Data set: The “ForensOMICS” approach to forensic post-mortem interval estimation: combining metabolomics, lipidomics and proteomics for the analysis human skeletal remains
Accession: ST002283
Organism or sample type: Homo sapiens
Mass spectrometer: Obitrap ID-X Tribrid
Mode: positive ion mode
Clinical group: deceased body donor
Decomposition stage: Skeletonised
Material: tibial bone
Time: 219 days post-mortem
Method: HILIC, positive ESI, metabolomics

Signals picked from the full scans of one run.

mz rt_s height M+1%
288.9211 603 2.3e5 -
301.1496 603 9.9e4 -
220.9338 603 9.1e4 -
173.4630 603 8.7e4 -
493.6492 603 4.6e4 -
572.4307 603 4.5e4 -
504.3367 603 4.5e4 -
548.7263 603 4.5e4 -
568.3988 603 3.9e4 83
303.8827 606 6.3e4 -
132.0650 606 5.7e4 -
259.1392 607 4.1e4 -
339.0144 608 1.2e5 -
281.1211 608 1.2e5 -
168.1238 608 6.4e4 -
364.1581 608 4.1e4 -
307.1366 609 1.4e5 -
608.3835 609 1.3e5 -
505.3886 609 1.3e5 -
755.5285 609 1.1e5 -
271.0268 609 9.3e4 -
682.4954 609 9.2e4 -
349.1824 609 7.7e4 -
159.0497 609 7.3e4 -
552.3504 609 7.2e4 56
594.4432 609 7.2e4 -
173.4623 609 6.9e4 -
326.3771 609 6.7e4 -
261.1299 609 6.2e4 -
521.3342 609 5.9e4 -
477.3088 609 5.5e4 -
992.7425 609 4.9e4 -
519.0646 609 4.8e4 -
734.5192 609 4.1e4 -
548.3627 609 3.9e4 -
905.6926 609 3.9e4 -
285.1547 609 3.8e4 -
508.4555 609 3.8e4 -
113.0704 610 2.6e5 -
347.9619 610 9.0e4 -
